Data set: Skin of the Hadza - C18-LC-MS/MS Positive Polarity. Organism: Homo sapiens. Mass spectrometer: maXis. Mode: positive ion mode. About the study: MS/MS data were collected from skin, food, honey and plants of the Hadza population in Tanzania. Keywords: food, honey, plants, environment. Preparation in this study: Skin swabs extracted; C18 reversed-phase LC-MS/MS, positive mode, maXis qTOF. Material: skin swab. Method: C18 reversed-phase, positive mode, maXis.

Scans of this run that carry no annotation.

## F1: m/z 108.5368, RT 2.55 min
MZ | 87.0049 | 89.5058 | 98.5114 | 88.5117 | 96.5108
abundance | 100 | 59 | 57 | 52 | 10

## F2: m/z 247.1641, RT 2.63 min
MZ | 247.1640 | 85.0384 | 142.1222 | 225.9970 | 123.0818 | 101.0591 | 185.1318 | 201.9720 | 205.0835 | 212.0490 | 158.1561 | 115.1306 | 231.1187 | 99.0505
abundance | 100 | 58 | 34 | 33 | 29 | 29 | 29 | 29 | 27 | 26 | 26 | 25 | 23 | 23

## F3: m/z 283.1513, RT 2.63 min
MZ | 283.1507 | 252.2931 | 192.9873 | 152.1093 | 170.9984 | 194.0715 | 177.1124 | 223.0952 | 243.2119 | 260.0798 | 209.8486 | 196.1376 | 153.0179 | 208.8676
abundance | 100 | 24 | 22 | 22 | 20 | 19 | 19 | 19 | 18 | 18 | 17 | 17 | 17 | 17

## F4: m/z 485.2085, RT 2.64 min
MZ | 254.1026 | 253.1028 | 172.0947 | 483.1785 | 372.9969 | 283.1600 | 336.7247 | 215.1328 | 452.0570 | 181.0416 | 194.0826 | 231.0704 | 255.1191 | 355.2769
abundance | 100 | 60 | 53 | 36 | 25 | 24 | 23 | 22 | 22 | 21 | 21 | 20 | 20 | 20

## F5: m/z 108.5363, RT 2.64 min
MZ | 101.0151 | 94.0420 | 106.0357
abundance | 100 | 84 | 64

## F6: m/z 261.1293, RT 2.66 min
MZ | 261.1314 | 167.1057 | 203.0333 | 220.1211 | 240.9912 | 144.0036 | 147.0471 | 239.0310 | 97.0681 | 230.0685 | 176.1166 | 250.0783 | 229.0954 | 166.0921
abundance | 100 | 50 | 47 | 44 | 40 | 36 | 35 | 35 | 34 | 34 | 33 | 31 | 31 | 30

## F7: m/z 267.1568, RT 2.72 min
MZ | 267.1559 | 249.1106 | 197.1111 | 186.1103 | 209.1124 | 251.1156 | 189.0939 | 187.0462 | 204.0850 | 203.0778 | 93.0673 | 219.1080 | 144.9572 | 193.1231
abundance | 100 | 44 | 12 | 11 | 10 | 8 | 8 | 8 | 8 | 8 | 7 | 7 | 7 | 7

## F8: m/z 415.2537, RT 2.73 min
MZ | 133.0855 | 143.1151 | 123.0777 | 351.1303 | 356.2235 | 112.0899 | 224.1185 | 362.2066 | 89.0623 | 292.0266 | 413.2587 | 413.2254 | 119.0809 | 327.2096
abundance | 100 | 78 | 62 | 62 | 59 | 57 | 56 | 56 | 55 | 55 | 53 | 52 | 51 | 51

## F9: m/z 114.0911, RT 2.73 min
MZ | 114.0909 | 102.5096
abundance | 100 | 21

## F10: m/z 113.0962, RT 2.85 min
MZ | 95.0848 | 113.0977
abundance | 100 | 21

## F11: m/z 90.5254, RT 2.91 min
MZ | 79.0180 | 88.0240 | 79.5213 | 81.0301
abundance | 100 | 94 | 82 | 32

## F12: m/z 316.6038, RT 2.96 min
MZ | 305.0974 | 167.0695 | 249.1133 | 121.0611 | 283.0488 | 161.0549 | 298.0847 | 117.0738 | 191.0343 | 306.0946 | 223.0748 | 304.9582 | 238.8939 | 315.0994
abundance | 100 | 50 | 50 | 40 | 34 | 32 | 31 | 30 | 30 | 28 | 28 | 27 | 27 | 26

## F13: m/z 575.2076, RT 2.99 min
MZ | 575.2108 | 249.1132 | 573.2092 | 275.0941 | 572.2029 | 461.1998 | 251.1261 | 447.2594 | 190.1283 | 183.1104 | 324.7070 | 484.2818 | 572.6982 | 239.1364
abundance | 100 | 15 | 14 | 10 | 9 | 8 | 8 | 8 | 7 | 7 | 7 | 7 | 7 | 7

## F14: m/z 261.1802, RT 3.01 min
MZ | 227.1640 | 115.0519 | 143.1056 | 209.1523 | 261.1816 | 219.1136 | 159.0854 | 200.1568 | 257.0942 | 143.9965 | 146.0411 | 185.1098 | 203.0419 | 113.0560
abundance | 100 | 59 | 47 | 45 | 39 | 36 | 32 | 31 | 31 | 30 | 30 | 30 | 30 | 29

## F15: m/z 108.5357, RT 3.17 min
MZ | 76.9693 | 81.0692 | 77.9948 | 87.0026 | 97.0267 | 99.0405
abundance | 100 | 73 | 67 | 59 | 54 | 31

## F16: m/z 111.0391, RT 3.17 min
MZ | 89.0208 | 94.0304 | 96.0091 | 97.0327 | 99.0108 | 101.0950 | 87.0008
abundance | 100 | 96 | 81 | 65 | 56 | 43 | 29

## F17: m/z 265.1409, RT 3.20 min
MZ | 265.1388 | 180.0692 | 205.0872 | 190.0559 | 243.0692 | 249.1114 | 202.0860 | 121.0412 | 149.1275 | 194.1039 | 227.0659 | 249.1480 | 226.0238 | 191.1097
abundance | 100 | 53 | 52 | 37 | 37 | 37 | 33 | 32 | 32 | 31 | 30 | 30 | 29 | 28

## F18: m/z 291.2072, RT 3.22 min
MZ | 178.0861 | 170.1172 | 269.0488 | 171.1248 | 256.0816 | 203.1213 | 251.0387 | 177.0890 | 83.0868 | 101.0953 | 123.0866 | 207.0189 | 241.0778 | 196.0824
abundance | 100 | 79 | 62 | 40 | 30 | 27 | 25 | 24 | 24 | 22 | 22 | 22 | 22 | 21

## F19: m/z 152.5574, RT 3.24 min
MZ | 89.0625 | 102.9834 | 93.0694 | 149.0991 | 109.0650 | 110.9773 | 85.0301 | 141.0489 | 121.9776 | 143.0037 | 128.9812 | 139.0091 | 89.0137 | 130.9759
abundance | 100 | 82 | 81 | 78 | 76 | 76 | 72 | 71 | 65 | 61 | 56 | 55 | 51 | 40

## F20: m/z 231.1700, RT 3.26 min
MZ | 231.1702 | 172.0980 | 151.0715 | 98.9774 | 190.9409 | 185.1177 | 165.0610 | 115.1137 | 137.1328 | 187.0651 | 174.0566 | 180.0218 | 192.0937 | 192.9627
abundance | 100 | 35 | 19 | 18 | 18 | 17 | 16 | 16 | 16 | 15 | 15 | 15 | 15 | 14

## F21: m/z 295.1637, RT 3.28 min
MZ | 295.1653 | 277.1530 | 278.1582 | 97.1015 | 85.0667 | 193.1038 | 264.1329 | 93.0715 | 241.0593 | 208.0874 | 235.0928 | 287.1447 | 250.9408 | 191.0730
abundance | 100 | 25 | 14 | 13 | 12 | 12 | 12 | 12 | 12 | 11 | 11 | 11 | 11 | 10

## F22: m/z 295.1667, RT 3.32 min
MZ | 247.1046 | 232.9220 | 121.0354 | 235.2429 | 157.1286 | 237.0914 | 256.1047 | 273.0253 | 111.0801 | 269.0550 | 293.1513 | 275.0297 | 154.1226 | 259.1734
abundance | 100 | 84 | 81 | 74 | 70 | 70 | 68 | 65 | 64 | 63 | 63 | 62 | 61 | 61

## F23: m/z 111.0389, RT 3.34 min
MZ | 97.0265 | 79.0187 | 87.0049 | 96.0076 | 100.0129 | 111.0401
abundance | 100 | 68 | 59 | 57 | 55 | 31

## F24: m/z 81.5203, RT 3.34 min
MZ | 79.0187
abundance | 100

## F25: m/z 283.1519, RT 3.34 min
MZ | 283.1506 | 186.1089 | 200.0448 | 183.1004 | 227.0602 | 200.1308 | 161.1033 | 264.1624 | 114.9860 | 149.8064 | 189.0849 | 178.0431 | 246.0489 | 166.0976
abundance | 100 | 62 | 29 | 27 | 27 | 25 | 25 | 25 | 25 | 25 | 25 | 24 | 24 | 23

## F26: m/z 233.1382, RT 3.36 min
MZ | 215.1277 | 172.0984 | 216.1261 | 196.1240 | 213.1190 | 202.1277 | 91.0528 | 94.0692 | 142.1249 | 125.0923 | 173.1216 | 183.0300 | 212.0927 | 133.1001
abundance | 100 | 32 | 14 | 13 | 13 | 13 | 12 | 11 | 11 | 11 | 10 | 10 | 10 | 10

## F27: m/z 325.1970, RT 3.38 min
MZ | 325.1964 | 307.1802 | 278.0697 | 317.0676 | 313.0341 | 155.0758 | 252.1951 | 99.0802 | 156.0777 | 130.0621 | 261.9234 | 301.0821 | 309.1662 | 316.0489
abundance | 100 | 13 | 11 | 9 | 9 | 9 | 9 | 8 | 8 | 8 | 8 | 8 | 8 | 8

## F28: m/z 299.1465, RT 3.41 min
MZ | 299.1461 | 140.1127 | 220.1331 | 113.0581 | 159.1482 | 205.1665 | 283.1728 | 229.0788 | 158.1065 | 145.1056 | 151.0717 | 289.1289 | 280.1420 | 118.0871
abundance | 100 | 13 | 13 | 12 | 11 | 11 | 11 | 11 | 10 | 10 | 10 | 10 | 10 | 10

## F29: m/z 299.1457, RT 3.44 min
MZ | 299.1473 | 95.0901 | 247.0784 | 283.1729 | 188.1189 | 200.1511 | 290.1606 | 258.2557 | 237.0903 | 282.1831 | 120.0874 | 269.9971 | 224.0825 | 133.0680
abundance | 100 | 12 | 11 | 11 | 10 | 10 | 9 | 9 | 9 | 9 | 8 | 8 | 8 | 8

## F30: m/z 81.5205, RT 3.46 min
MZ | 79.0185
abundance | 100

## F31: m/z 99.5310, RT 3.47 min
MZ | 88.0224 | 79.0201 | 87.0008 | 97.0292 | 98.0144 | 80.9565
abundance | 100 | 96 | 75 | 58 | 51 | 37

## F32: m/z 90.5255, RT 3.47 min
MZ | 88.0214 | 79.0183 | 87.0027
abundance | 100 | 53 | 23

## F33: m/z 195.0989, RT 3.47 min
MZ | 195.0979 | 133.0876 | 175.1019 | 166.9923 | 177.1351 | 163.0566 | 136.0706 | 107.0741 | 162.0604 | 164.0610 | 101.0930 | 177.1498 | 177.1454 | 176.0265
abundance | 100 | 37 | 33 | 33 | 29 | 28 | 27 | 26 | 25 | 23 | 22 | 20 | 17 | 15

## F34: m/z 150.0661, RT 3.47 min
MZ | 128.0587 | 127.0460 | 97.0288 | 84.9582 | 138.0467 | 105.0715 | 105.9610 | 131.0048 | 116.0047 | 139.0050 | 112.9606 | 139.9877 | 130.0463 | 134.9735
abundance | 100 | 81 | 77 | 70 | 69 | 63 | 63 | 60 | 58 | 51 | 43 | 37 | 16 | 10

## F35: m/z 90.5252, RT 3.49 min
MZ | 88.0223 | 79.0155 | 87.0082 | 86.9952 | 87.0750 | 88.0760 | 79.0608
abundance | 100 | 65 | 20 | 19 | 13 | 6 | 4

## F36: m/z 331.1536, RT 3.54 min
MZ | 151.0738 | 313.1485 | 287.1218 | 331.1526 | 137.0591 | 235.1104 | 277.1720 | 255.1003 | 307.1664 | 195.0823 | 285.1108 | 163.0786 | 116.0005 | 179.1050
abundance | 100 | 86 | 86 | 77 | 62 | 59 | 54 | 49 | 47 | 43 | 43 | 40 | 39 | 38

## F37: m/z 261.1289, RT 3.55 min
MZ | 261.1313 | 203.0584 | 243.1748 | 101.0631 | 155.1130 | 103.0535 | 217.1340 | 202.0737 | 224.0882 | 191.0609 | 218.1107 | 139.1070 | 181.0848 | 173.0506
abundance | 100 | 53 | 30 | 27 | 26 | 25 | 25 | 24 | 24 | 24 | 24 | 23 | 23 | 22

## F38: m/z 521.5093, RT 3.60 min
MZ | 360.9932 | 499.4953 | 346.6592 | 411.9764 | 459.2049 | 226.0844 | 322.0800 | 352.1259 | 161.0980 | 371.7013 | 458.7066 | 147.0811 | 498.4960 | 223.1434
abundance | 100 | 100 | 94 | 94 | 92 | 91 | 89 | 89 | 88 | 88 | 88 | 86 | 85 | 83

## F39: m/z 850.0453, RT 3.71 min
MZ | 807.9995 | 850.0569 | 675.9850 | 809.0103 | 720.5648 | 561.6684 | 524.2553 | 451.2664 | 320.9210 | 438.2661 | 620.2428 | 501.9104 | 807.8635 | 847.1868
abundance | 100 | 32 | 29 | 24 | 22 | 21 | 20 | 20 | 19 | 19 | 19 | 19 | 19 | 19

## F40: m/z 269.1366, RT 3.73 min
MZ | 186.1133 | 269.1374 | 153.1709 | 97.0291 | 246.1485 | 239.1678 | 161.0981 | 267.1646 | 81.0731 | 145.0531 | 173.1061 | 111.0526 | 242.0606 | 256.1231
abundance | 100 | 65 | 56 | 49 | 45 | 45 | 44 | 43 | 43 | 43 | 42 | 41 | 41 | 41

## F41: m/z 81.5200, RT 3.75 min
MZ | 79.0160
abundance | 100

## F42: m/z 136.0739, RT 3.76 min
MZ | 136.0754 | 119.0853 | 95.0979 | 131.0462 | 116.9922
abundance | 100 | 48 | 45 | 45 | 44

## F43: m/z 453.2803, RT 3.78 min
MZ | 451.2649 | 453.2831 | 174.7839 | 377.2599 | 420.2611 | 239.1254 | 163.1090 | 166.0882 | 437.2602 | 433.3097 | 436.2780 | 320.0949 | 368.1290 | 288.7567
abundance | 100 | 60 | 34 | 32 | 31 | 28 | 27 | 27 | 27 | 27 | 27 | 26 | 26 | 26

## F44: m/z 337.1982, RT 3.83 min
MZ | 337.1988 | 335.1788 | 230.1193 | 335.2156 | 95.0841 | 111.0794 | 306.1427 | 167.0668 | 241.1728 | 319.2101 | 207.7800 | 266.0549 | 335.6820 | 112.9268
abundance | 100 | 30 | 23 | 17 | 17 | 16 | 16 | 15 | 15 | 15 | 14 | 14 | 14 | 13

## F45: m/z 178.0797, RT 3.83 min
MZ | 161.1177 | 153.0523 | 155.0659 | 130.9593 | 130.0009 | 166.0764 | 105.0328 | 146.0576 | 133.1068 | 161.0773 | 115.9983 | 132.0034 | 159.9615 | 125.0283
abundance | 100 | 64 | 58 | 50 | 49 | 42 | 40 | 40 | 37 | 37 | 34 | 31 | 31 | 26

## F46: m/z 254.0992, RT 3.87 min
MZ | 195.0994 | 172.0970 | 254.0960 | 196.1321 | 247.0719 | 202.0652 | 115.0090 | 233.1301 | 205.0977 | 108.0887 | 210.1655 | 163.0541 | 226.0987 | 227.1402
abundance | 100 | 70 | 43 | 29 | 24 | 23 | 22 | 22 | 21 | 21 | 21 | 20 | 19 | 19

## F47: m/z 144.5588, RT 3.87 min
MZ | 122.0190 | 98.9753 | 137.1023 | 127.1268 | 133.0518 | 84.9574 | 125.9861 | 128.0318 | 123.8573
abundance | 100 | 61 | 55 | 54 | 50 | 45 | 45 | 43 | 24

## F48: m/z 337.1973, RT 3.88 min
MZ | 247.0812 | 183.0701 | 125.0973 | 182.9732 | 311.1095 | 207.1071 | 335.1788 | 250.1723 | 314.1256 | 95.0434 | 159.0801 | 260.2081 | 277.1423 | 187.0186
abundance | 100 | 77 | 74 | 71 | 71 | 70 | 70 | 69 | 69 | 67 | 67 | 67 | 67 | 66

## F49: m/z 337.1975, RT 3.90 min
MZ | 337.1961 | 281.8589 | 248.1982 | 308.1429 | 231.1067 | 335.1813 | 245.0759 | 248.9380 | 305.1696 | 225.1013 | 285.1495 | 251.1512 | 258.0318 | 252.1254
abundance | 100 | 71 | 56 | 56 | 54 | 54 | 52 | 52 | 52 | 52 | 51 | 49 | 48 | 47

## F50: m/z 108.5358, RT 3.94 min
MZ | 96.0112 | 87.0073 | 98.0145 | 106.0440 | 90.9522
abundance | 100 | 99 | 80 | 80 | 67

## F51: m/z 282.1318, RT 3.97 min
MZ | 282.1331 | 192.1019 | 236.1267 | 255.1561 | 111.1193 | 174.0891 | 161.1330 | 125.0973 | 189.0580 | 234.1026 | 260.9881 | 130.9549 | 205.1234 | 250.1629
abundance | 100 | 42 | 35 | 23 | 19 | 19 | 18 | 18 | 18 | 18 | 17 | 16 | 16 | 16

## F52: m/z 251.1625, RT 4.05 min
MZ | 251.1638 | 242.1169 | 97.9913 | 220.1072 | 207.1375 | 170.9500 | 99.0827 | 211.0091 | 199.0648 | 204.0777 | 230.0934 | 212.0067 | 185.0969 | 205.0419
abundance | 100 | 39 | 36 | 35 | 35 | 34 | 31 | 30 | 30 | 30 | 30 | 27 | 26 | 25

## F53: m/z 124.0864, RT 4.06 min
MZ | 124.0867 | 82.0357 | 88.0262 | 92.0233 | 84.0467
abundance | 100 | 25 | 18 | 17 | 16

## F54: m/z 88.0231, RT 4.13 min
MZ | 79.0187
abundance | 100

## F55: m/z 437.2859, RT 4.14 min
MZ | 437.2914 | 435.2707 | 320.2168 | 380.1046 | 370.1393 | 346.1192 | 329.1080 | 215.2580 | 109.0960 | 158.1167 | 172.1005 | 293.0947 | 354.8885 | 244.0817
abundance | 100 | 49 | 30 | 28 | 25 | 24 | 22 | 22 | 21 | 21 | 21 | 20 | 20 | 19

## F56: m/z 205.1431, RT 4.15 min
MZ | 87.0445 | 194.1111 | 97.9892 | 186.1015 | 107.0828 | 163.0091 | 163.1005 | 146.0198 | 183.0627 | 183.0896 | 186.1449 | 144.1018 | 168.1461 | 173.0644
abundance | 100 | 54 | 46 | 46 | 42 | 40 | 39 | 37 | 36 | 36 | 34 | 34 | 34 | 33

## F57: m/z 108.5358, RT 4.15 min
MZ | 96.0096 | 87.0068 | 105.9297 | 98.9856
abundance | 100 | 81 | 38 | 7

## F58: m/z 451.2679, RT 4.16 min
MZ | 451.2717 | 449.2498 | 335.1815 | 393.2287 | 449.3221 | 393.0907 | 187.1064 | 107.0849 | 313.0847 | 172.0954 | 323.2196 | 227.1471 | 295.1510 | 320.0960
abundance | 100 | 52 | 51 | 36 | 34 | 30 | 29 | 29 | 28 | 27 | 27 | 26 | 26 | 26

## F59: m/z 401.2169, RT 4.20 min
MZ | 153.0919 | 401.2179 | 349.1620 | 390.1624 | 399.2471 | 246.1450 | 135.0801 | 251.0161 | 179.0963 | 245.0700 | 149.1327 | 221.0335 | 227.1226 | 266.1722
abundance | 100 | 78 | 75 | 68 | 68 | 64 | 63 | 60 | 58 | 56 | 53 | 53 | 53 | 53

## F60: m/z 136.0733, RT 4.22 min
MZ | 136.0728 | 117.0715 | 124.0543 | 124.0344 | 95.9878 | 107.0824 | 83.0631 | 90.9635
abundance | 100 | 19 | 19 | 16 | 16 | 11 | 7 | 1

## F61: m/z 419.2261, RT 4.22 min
MZ | 401.2127 | 245.0682 | 302.2176 | 231.1215 | 402.2554 | 305.1696 | 207.0699 | 189.0907 | 85.0628 | 97.0993 | 342.7014 | 408.2228 | 207.1043 | 106.0664
abundance | 100 | 79 | 72 | 71 | 65 | 64 | 59 | 55 | 54 | 54 | 54 | 54 | 53 | 50

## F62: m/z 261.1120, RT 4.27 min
MZ | 193.0601 | 211.0206 | 153.0605 | 251.0957 | 174.0652 | 189.0506 | 144.9899 | 200.1237 | 83.0182 | 237.8204 | 255.0778 | 149.1308 | 238.9285 | 206.0280
abundance | 100 | 89 | 88 | 84 | 82 | 79 | 70 | 70 | 63 | 63 | 62 | 60 | 58 | 56

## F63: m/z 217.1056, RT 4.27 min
MZ | 217.1071 | 195.9744 | 205.1044 | 116.0289 | 161.0580 | 173.1326 | 198.0870 | 164.9697 | 152.0683 | 194.0365 | 130.9987 | 203.1445 | 176.1119 | 95.0497
abundance | 100 | 41 | 41 | 39 | 34 | 34 | 31 | 29 | 28 | 27 | 27 | 27 | 26 | 25

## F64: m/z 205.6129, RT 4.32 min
MZ | 194.1045 | 203.1106 | 178.1190 | 165.1346 | 134.0717 | 196.1429 | 185.0987 | 177.0592 | 183.9990 | 195.0946 | 196.1011 | 139.9781 | 87.0432 | 185.1388
abundance | 100 | 79 | 48 | 38 | 36 | 35 | 34 | 30 | 30 | 30 | 28 | 27 | 25 | 25

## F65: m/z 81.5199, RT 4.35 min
MZ | 79.0164
abundance | 100

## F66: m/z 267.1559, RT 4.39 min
MZ | 267.1566 | 223.0929 | 185.1018 | 175.1077 | 175.0051 | 215.1208 | 153.0925 | 186.1148 | 235.1355 | 165.1252 | 255.1091 | 172.0300 | 198.9592 | 219.1196
abundance | 100 | 45 | 42 | 37 | 34 | 34 | 33 | 33 | 32 | 31 | 31 | 31 | 31 | 31

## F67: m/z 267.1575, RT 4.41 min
MZ | 267.1566 | 186.1124 | 249.1538 | 172.0979 | 123.0427 | 245.1141 | 222.0798 | 238.0901 | 236.1010 | 246.1519 | 119.9614 | 193.0765 | 101.0555 | 263.1616
abundance | 100 | 70 | 56 | 55 | 54 | 52 | 51 | 44 | 44 | 43 | 42 | 42 | 41 | 41

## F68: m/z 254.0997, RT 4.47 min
MZ | 172.1025 | 214.1216 | 254.1001 | 233.0975 | 223.0990 | 87.0447 | 164.0591 | 184.9018 | 188.0403 | 154.9180 | 201.0414 | 212.1250 | 189.0968 | 123.0801
abundance | 100 | 88 | 50 | 41 | 36 | 35 | 35 | 33 | 33 | 32 | 31 | 31 | 30 | 28

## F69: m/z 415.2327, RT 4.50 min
MZ | 415.2333 | 227.1259 | 228.1274 | 399.3093 | 108.0951 | 184.0778 | 264.1552 | 279.0923 | 125.0979 | 318.1914 | 189.1198 | 149.1326 | 399.2470 | 225.1165
abundance | 100 | 76 | 62 | 58 | 54 | 47 | 47 | 46 | 44 | 44 | 44 | 40 | 40 | 39

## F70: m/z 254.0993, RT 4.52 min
MZ | 172.0962 | 254.0986 | 169.0672 | 214.0080 | 119.0894 | 160.1176 | 133.1001 | 194.0080 | 224.1361 | 214.1211 | 225.0717 | 241.1084 | 228.0943 | 233.1121
abundance | 100 | 80 | 57 | 45 | 43 | 43 | 42 | 42 | 41 | 40 | 40 | 37 | 36 | 36

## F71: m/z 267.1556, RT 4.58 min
MZ | 267.1585 | 145.1057 | 218.1025 | 164.0436 | 159.1056 | 256.0880 | 95.0495 | 186.1020 | 184.9964 | 191.1857 | 216.1017 | 180.0941 | 186.1222 | 191.1390
abundance | 100 | 79 | 73 | 70 | 59 | 57 | 56 | 56 | 54 | 54 | 54 | 53 | 53 | 50

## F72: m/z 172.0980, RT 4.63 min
MZ | 172.0944 | 114.0905 | 155.1110 | 132.0093 | 150.0138 | 150.0691 | 88.0129 | 87.0438 | 117.9317 | 129.9334 | 122.0170 | 139.0371 | 82.9546
abundance | 100 | 92 | 74 | 71 | 67 | 54 | 51 | 48 | 47 | 43 | 33 | 29 | 5

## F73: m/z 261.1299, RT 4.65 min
MZ | 261.1299 | 101.9529 | 213.0963 | 238.0349 | 240.1161 | 146.0439 | 221.0468 | 160.9848 | 259.1743 | 144.0040 | 177.0232 | 164.0134 | 222.0047 | 167.0702
abundance | 100 | 36 | 31 | 29 | 27 | 26 | 26 | 24 | 24 | 24 | 20 | 19 | 18 | 18

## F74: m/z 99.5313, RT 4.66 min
MZ | 88.0212 | 79.0168 | 97.0304 | 97.9913 | 82.0069 | 85.9530
abundance | 100 | 46 | 35 | 29 | 5 | 3

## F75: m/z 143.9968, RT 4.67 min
MZ | 84.9588 | 102.9743 | 125.9867 | 97.0998 | 97.0626 | 131.9608 | 143.9969 | 103.9522 | 122.0568 | 85.0265 | 104.0130 | 121.9650 | 122.1314
abundance | 100 | 72 | 57 | 53 | 51 | 50 | 50 | 48 | 45 | 42 | 42 | 39 | 22

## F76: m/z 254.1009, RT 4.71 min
MZ | 254.0989 | 194.0889 | 125.0622 | 187.0466 | 235.2151 | 239.1533 | 87.0346 | 172.0963 | 189.0614 | 95.0845 | 252.1520 | 124.1212 | 212.0093 | 181.1578
abundance | 100 | 29 | 24 | 23 | 22 | 21 | 21 | 21 | 20 | 19 | 19 | 19 | 18 | 17

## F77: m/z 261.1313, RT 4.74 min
MZ | 261.1324 | 160.9922 | 188.0730 | 102.0955 | 114.0923 | 118.0225 | 203.0394 | 140.8954 | 181.1524 | 204.0520 | 139.0770 | 149.0553 | 218.1350 | 121.0986
abundance | 100 | 51 | 46 | 43 | 40 | 40 | 37 | 35 | 35 | 34 | 33 | 33 | 33 | 32

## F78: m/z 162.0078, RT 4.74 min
MZ | 139.9849 | 121.9665 | 159.0607 | 83.0471 | 97.9912 | 107.0704 | 119.0203 | 119.0876
abundance | 100 | 95 | 59 | 57 | 50 | 48 | 47 | 46

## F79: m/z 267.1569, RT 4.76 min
MZ | 267.1589 | 234.1122 | 145.0913 | 243.0978 | 161.1030 | 186.1084 | 215.1820 | 248.1737 | 189.1622 | 239.9955 | 220.1331 | 254.1318 | 167.0339 | 172.0911
abundance | 100 | 44 | 43 | 43 | 40 | 40 | 39 | 38 | 38 | 38 | 35 | 34 | 33 | 33

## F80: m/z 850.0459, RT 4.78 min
MZ | 807.9993 | 850.0468 | 481.0729 | 472.9616 | 572.6304 | 664.7463 | 621.7700 | 554.6192 | 431.9421 | 422.8994 | 833.9022 | 553.1921 | 808.9993 | 468.5142
abundance | 100 | 39 | 30 | 26 | 26 | 26 | 26 | 24 | 23 | 23 | 23 | 23 | 22 | 22

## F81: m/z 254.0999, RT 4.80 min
MZ | 172.0990 | 254.0980 | 237.1583 | 174.0781 | 125.0622 | 235.1510 | 196.0855 | 214.1268 | 196.2080 | 214.2529 | 174.1043 | 182.0822 | 202.1056 | 123.1132
abundance | 100 | 93 | 40 | 35 | 34 | 33 | 32 | 31 | 30 | 29 | 28 | 28 | 27 | 26

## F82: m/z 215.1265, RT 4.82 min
MZ | 105.0557 | 190.9686 | 180.0754 | 129.0623 | 135.0733 | 163.0469 | 106.0564 | 97.9871 | 104.0452 | 109.0835 | 194.0692 | 185.1044 | 91.0510 | 123.0623
abundance | 100 | 31 | 30 | 28 | 28 | 27 | 27 | 25 | 25 | 25 | 25 | 24 | 23 | 23

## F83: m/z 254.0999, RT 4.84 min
MZ | 254.0991 | 172.0973 | 214.1166 | 153.9740 | 243.0854 | 232.0966 | 226.1201 | 235.0927 | 224.1394 | 233.1094 | 138.0098 | 127.0755 | 202.0121 | 193.1149
abundance | 100 | 78 | 59 | 37 | 37 | 35 | 35 | 35 | 34 | 34 | 32 | 31 | 31 | 30

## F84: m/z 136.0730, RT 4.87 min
MZ | 136.0735 | 133.0586 | 128.0452 | 132.9554 | 113.0325 | 116.9595 | 117.0348 | 121.1046
abundance | 100 | 35 | 24 | 19 | 15 | 14 | 14 | 7

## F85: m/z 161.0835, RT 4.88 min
MZ | 143.9968 | 141.1096 | 116.0027 | 92.0246 | 84.9582 | 139.9786 | 117.0563 | 146.0600 | 137.9743 | 116.9746 | 142.0843 | 98.9832
abundance | 100 | 79 | 46 | 43 | 41 | 39 | 36 | 30 | 29 | 24 | 11 | 7

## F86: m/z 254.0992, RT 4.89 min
MZ | 254.0991 | 172.0999 | 187.0594 | 159.0249 | 241.0185 | 244.1026 | 215.0968 | 214.1208 | 194.0754 | 125.0550 | 219.1190 | 178.0609 | 87.0584 | 173.1030
abundance | 100 | 75 | 35 | 33 | 32 | 32 | 31 | 29 | 28 | 28 | 28 | 27 | 27 | 25

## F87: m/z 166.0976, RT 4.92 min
MZ | 166.0952 | 143.9978 | 124.0884 | 84.9581 | 148.0933 | 124.0371 | 142.9680 | 144.9982 | 149.9846 | 162.0080 | 125.9851 | 119.0182 | 125.0832 | 82.0680
abundance | 100 | 60 | 33 | 24 | 23 | 23 | 22 | 22 | 22 | 21 | 21 | 18 | 18 | 17

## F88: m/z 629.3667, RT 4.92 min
MZ | 629.3671 | 586.3591 | 609.2615 | 170.0930 | 417.2697 | 418.6664 | 627.3344 | 237.0390 | 347.1522 | 250.1010 | 265.1489 | 380.1592 | 616.7683 | 393.8676
abundance | 100 | 82 | 71 | 55 | 55 | 51 | 47 | 46 | 45 | 45 | 43 | 43 | 43 | 42

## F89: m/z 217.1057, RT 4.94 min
MZ | 217.1049 | 97.9952 | 130.0650 | 184.1026 | 214.1105 | 121.1031 | 126.0313 | 136.9354 | 146.9584 | 192.9965 | 125.9867 | 86.0285 | 116.9967 | 165.9952
abundance | 100 | 44 | 39 | 36 | 35 | 34 | 34 | 34 | 33 | 30 | 28 | 27 | 26 | 26

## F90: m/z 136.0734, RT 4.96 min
MZ | 136.0742 | 124.0569 | 100.9955 | 125.0309
abundance | 100 | 28 | 18 | 4

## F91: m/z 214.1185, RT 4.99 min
MZ | 214.1221 | 95.0842 | 191.0589 | 193.0951 | 186.0683 | 166.0919 | 177.9602 | 174.9942 | 192.9487 | 97.9933 | 121.0238 | 189.9804 | 119.0481 | 190.9682
abundance | 100 | 69 | 64 | 62 | 61 | 57 | 56 | 52 | 49 | 48 | 46 | 46 | 45 | 40
